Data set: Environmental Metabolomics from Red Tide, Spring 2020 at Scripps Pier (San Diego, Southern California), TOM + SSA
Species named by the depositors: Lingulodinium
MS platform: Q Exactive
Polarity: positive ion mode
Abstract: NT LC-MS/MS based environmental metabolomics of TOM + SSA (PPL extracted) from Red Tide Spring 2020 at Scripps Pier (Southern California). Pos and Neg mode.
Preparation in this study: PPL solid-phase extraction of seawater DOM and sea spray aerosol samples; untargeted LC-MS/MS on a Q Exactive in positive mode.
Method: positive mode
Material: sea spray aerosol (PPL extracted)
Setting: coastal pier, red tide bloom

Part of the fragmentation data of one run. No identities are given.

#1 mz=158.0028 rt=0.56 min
78.9977:19 97.0080:54 106.9923:94 116.9619:6 125.0027:100 134.9725:5 158.0025:4

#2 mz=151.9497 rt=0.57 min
83.0147:3 84.9445:3 100.0249:4 101.0256:15 106.0043:6 107.9602:100 111.0098:3 128.0196:6 129.0204:30

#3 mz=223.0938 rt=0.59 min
96.9223:100 164.9203:56 164.9306:34 223.0942:86

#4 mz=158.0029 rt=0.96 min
78.9977:20 84.9603:3 97.0081:56 106.9923:91 125.0027:100 158.0028:3

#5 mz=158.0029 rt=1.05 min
78.9977:20 97.0081:54 106.9923:91 125.0027:100 158.0027:3

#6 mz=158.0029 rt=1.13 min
78.9977:19 97.0081:55 106.9923:91 125.0027:100 158.0029:3

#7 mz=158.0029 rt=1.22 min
78.9977:22 97.0081:53 106.9923:86 125.0027:100 158.0029:3

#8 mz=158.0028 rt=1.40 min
78.9977:19 97.0081:54 106.9923:89 125.0027:100 158.0028:3

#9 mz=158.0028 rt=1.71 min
78.9976:19 97.0081:53 106.9923:89 111.9687:4 125.0026:100

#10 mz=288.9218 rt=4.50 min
90.9772:100 95.0497:3 111.0442:7 112.0479:6 113.0603:4 169.0865:4 170.0892:4 220.9346:38 271.1513:3

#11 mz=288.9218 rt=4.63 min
90.9771:100 97.0655:3 220.9346:38 271.1521:4

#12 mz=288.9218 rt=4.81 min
90.9772:100 95.0860:4 220.9345:36

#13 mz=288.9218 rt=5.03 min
90.9771:100 97.0657:4 220.9342:35 233.0344:5

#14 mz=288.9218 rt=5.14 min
81.0706:3 90.9772:100 99.0445:4 207.0997:5 220.9346:35 226.1527:4 233.0336:4 236.1376:3

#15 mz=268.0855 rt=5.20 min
171.0331:7 189.0430:6 209.0483:8 227.0591:54 245.0696:100 263.0803:33

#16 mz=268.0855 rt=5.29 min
117.0916:3 171.0330:8 184.0616:6 189.0446:5 209.0495:6 227.0590:53 245.0697:100 263.0801:35

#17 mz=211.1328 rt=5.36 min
81.0706:43 85.0290:38 93.0704:40 95.0496:41 95.0860:56 99.0445:50 105.0703:36 107.0859:57 109.0653:49 109.1015:44 119.0860:51 123.0807:48 133.1013:62 135.0806:60 147.1170:47 151.0758:43 151.1118:77 165.0905:37 165.1274:38 175.1120:41 193.1223:100 211.1320:81

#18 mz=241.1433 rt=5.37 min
81.0705:38 93.0705:40 95.0496:31 95.0858:49 99.0445:33 107.0857:70 109.0651:52 113.0599:36 121.1012:59 123.0806:43 125.0960:40 135.1165:33 145.1012:34 149.0962:58 159.1167:47 163.1121:43 165.0912:40 177.1276:44 195.1013:34 205.1224:100 223.1328:95 241.1418:67

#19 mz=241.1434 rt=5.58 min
81.0705:42 93.0704:33 95.0860:38 97.0654:30 99.0444:29 107.0859:61 109.0651:45 121.1016:41 123.0807:41 125.0962:38 135.1172:33 145.1013:25 149.0962:38 159.1168:38 163.1115:34 165.0908:33 177.1276:44 181.1224:35 187.1119:25 205.1223:100 223.1328:73 241.1420:60

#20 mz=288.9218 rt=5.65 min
90.9772:100 220.9346:38 254.1477:3

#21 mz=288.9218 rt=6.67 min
90.9772:100 220.9346:37 271.1684:3

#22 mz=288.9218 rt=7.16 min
90.9772:100 220.9345:38

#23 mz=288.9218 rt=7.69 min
90.9772:100 109.1012:3 220.9345:38 229.1197:14

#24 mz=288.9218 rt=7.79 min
90.9772:100 220.9344:39

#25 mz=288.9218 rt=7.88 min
90.9772:100 220.9345:40

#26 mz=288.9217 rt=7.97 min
83.0861:3 90.9771:100 220.9347:35

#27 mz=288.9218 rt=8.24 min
90.9772:100 133.1021:3 212.1652:4 220.9346:36 254.1851:3

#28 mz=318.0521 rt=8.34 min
85.1018:4 190.9397:6 205.9634:27 233.9583:100 277.1412:9 318.0525:11

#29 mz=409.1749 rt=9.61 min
79.0549:4 81.0707:3 93.0702:3 95.0863:4 97.0655:3 105.0703:3 107.0859:5 109.1016:7 119.0856:3 121.1013:5 123.0806:4 124.1211:3 135.1172:4 147.1168:4 149.0955:3 177.0913:3 193.0837:3 209.1132:3 271.0548:2 352.4168:3 356.0703:2 409.1720:100

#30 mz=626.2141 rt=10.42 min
91.0579:56 149.0449:9 167.0555:13 221.0848:4 223.0638:45 225.0429:32 227.0225:9 239.0960:3 268.9786:16 281.0521:11 283.0322:6 285.0098:56 285.0403:3 297.0835:8 299.0618:65 303.0216:7 341.0204:4 355.0700:100 359.0284:35 371.1015:27 373.0812:13 429.0887:16

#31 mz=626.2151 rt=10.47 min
91.0580:52 149.0453:5 167.0557:10 223.0636:37 225.0431:32 227.0220:8 268.9785:13 281.0507:12 283.0310:5 285.0096:51 297.0812:6 299.0617:69 303.0200:9 341.0186:3 355.0700:100 359.0286:36 371.1013:23 373.0809:11 429.0899:16 445.1192:4

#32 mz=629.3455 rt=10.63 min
179.0161:14 235.0786:78 253.0887:3 274.9588:3 291.1412:100 309.1520:14 331.0222:21 365.2145:40 387.0848:72 461.1577:3

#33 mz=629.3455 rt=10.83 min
179.0161:13 235.0786:73 263.1465:4 274.9593:3 291.1412:100 309.1516:15 331.0221:21 365.2144:38 387.0848:71

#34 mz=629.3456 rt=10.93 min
179.0161:16 235.0786:83 253.0892:3 263.1464:4 274.9593:4 291.1412:100 303.0276:3 309.1517:14 331.0220:20 365.2144:36 387.0847:62

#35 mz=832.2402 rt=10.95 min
91.0579:60 114.0737:4 149.0449:21 167.0553:32 221.0844:22 225.0431:24 227.0226:7 239.0950:52 268.9790:10 281.0513:11 283.0315:6 285.0096:39 299.0616:93 303.0196:9 341.0175:4 344.9768:17 355.0699:100 359.0289:24 373.0811:14 415.0370:13 418.9959:10 429.0894:6

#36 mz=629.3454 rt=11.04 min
179.0161:14 235.0787:78 253.0891:3 263.1459:4 274.9591:4 291.1412:100 309.1519:14 331.0222:20 365.2144:41 387.0848:71

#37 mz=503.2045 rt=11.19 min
128.9229:3 170.9698:7 179.0161:11 235.0787:70 267.1050:14 291.1413:82 291.1948:3 323.1676:21 331.0224:16 359.0909:3 387.0850:100 429.1336:4

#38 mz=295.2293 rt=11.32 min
182.0965:7 196.1122:20 210.1278:100 224.1434:52 266.1903:23

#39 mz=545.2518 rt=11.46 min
170.9701:4 179.0163:14 235.0787:77 263.1472:4 291.1413:100 303.0278:3 309.1524:8 331.0219:18 359.0901:3 365.2148:16 387.0849:89 429.1321:5

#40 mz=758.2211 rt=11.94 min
91.0579:38 149.0449:21 167.0553:33 221.0841:11 225.0429:19 227.0225:6 239.0947:24 281.0510:16 283.0305:6 285.0100:10 299.0615:100 324.9866:4 344.9764:17 355.0704:11 359.0283:35 415.0376:17 429.0878:13 503.1092:6

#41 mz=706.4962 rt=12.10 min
85.1018:4 327.0778:26 328.0810:7 383.1408:35 439.2033:58 454.2241:3 495.2661:100 551.3288:58 580.3651:9 607.3916:67 663.4537:37 706.5019:18

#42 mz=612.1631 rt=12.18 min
91.0579:7 223.0635:22 225.0428:22 227.0222:6 281.0514:15 283.0300:6 285.0099:9 297.0818:12 299.0617:100 355.0699:30 373.0797:3

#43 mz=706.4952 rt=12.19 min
327.0778:14 328.0801:3 383.1407:25 439.2034:48 495.2661:100 551.3288:47 607.3914:39 663.4541:22 706.5026:4

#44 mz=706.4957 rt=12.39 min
327.0779:20 328.0806:4 383.1405:30 439.2031:57 453.2193:4 495.2662:100 551.3289:50 580.3694:4 607.3912:51 663.4542:28 706.5057:6

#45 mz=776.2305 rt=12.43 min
91.0579:67 149.0450:17 167.0555:21 223.0638:30 225.0429:29 227.0221:6 268.9782:15 281.0509:12 283.0299:6 285.0096:60 297.0822:7 299.0617:87 303.0202:10 341.0177:6 344.9763:5 355.0699:100 357.0687:5 359.0285:57 371.1013:27 373.0802:11 415.0357:5 429.0889:22

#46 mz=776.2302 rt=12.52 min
91.0579:74 149.0448:19 167.0557:19 223.0638:31 225.0426:30 268.9788:16 281.0509:14 283.0303:7 285.0098:62 297.0829:7 299.0617:86 303.0205:16 341.0193:8 344.9788:8 355.0699:100 357.0680:10 359.0290:55 361.0276:7 371.1003:25 373.0789:11 415.0382:7 429.0884:21

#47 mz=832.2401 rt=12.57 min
91.0579:46 149.0451:16 167.0555:27 221.0845:21 225.0430:22 239.0951:51 268.9786:8 281.0511:10 283.0314:5 285.0096:35 299.0616:82 303.0199:6 341.0204:4 344.9766:15 355.0699:100 359.0288:27 373.0813:13 415.0376:10 418.9960:9 429.0890:9

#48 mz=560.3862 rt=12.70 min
85.1019:9 265.0624:100 391.2035:57 517.3447:100 519.3487:3

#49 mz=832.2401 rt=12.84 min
91.0579:73 149.0449:30 167.0555:39 221.0844:27 225.0429:29 227.0225:7 239.0949:59 268.9781:15 281.0511:13 283.0305:8 285.0096:50 299.0616:100 303.0207:8 341.0192:5 342.9978:4 344.9765:19 355.0699:100 359.0284:30 373.0803:13 415.0378:10 418.9957:10 429.0901:8

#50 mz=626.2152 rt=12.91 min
91.0579:65 114.0737:3 149.0448:8 167.0554:13 223.0636:47 225.0428:37 227.0220:9 268.9782:16 281.0509:12 283.0305:7 285.0095:62 297.0826:8 299.0616:75 303.0200:9 341.0172:5 342.9966:4 355.0698:100 359.0283:37 371.1012:27 373.0804:11 429.0885:14 445.1195:3

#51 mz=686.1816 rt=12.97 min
91.0579:43 167.0555:5 223.0636:46 225.0428:47 227.0221:12 266.9984:3 268.9781:12 281.0506:14 283.0302:10 285.0095:45 297.0824:8 299.0616:100 303.0203:8 355.0698:93 359.0283:17 371.1011:13 373.0802:12 429.0886:10

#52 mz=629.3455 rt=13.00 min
91.0579:10 179.0162:15 223.0636:3 235.0787:77 263.1461:4 274.9595:4 286.0097:4 287.0068:3 291.1413:100 299.0609:4 300.0603:4 301.0598:4 303.0269:3 309.1516:14 331.0222:21 356.0705:6 357.0682:6 358.0676:7 365.2144:41 387.0848:71

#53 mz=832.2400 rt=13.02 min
91.0579:59 149.0450:22 167.0555:35 221.0843:23 225.0429:23 227.0224:5 239.0949:57 268.9785:10 281.0512:13 283.0305:7 285.0097:43 295.1036:3 299.0617:93 303.0198:7 341.0185:3 344.9768:16 355.0700:100 359.0287:29 373.0810:12 415.0365:11 418.9951:9 429.0889:6

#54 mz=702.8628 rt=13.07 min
90.9771:37 158.9641:48 226.9514:100 294.9388:4 362.9261:19 430.9138:5

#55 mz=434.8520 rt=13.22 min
90.9772:100 220.9346:83 288.9218:34 313.0603:3
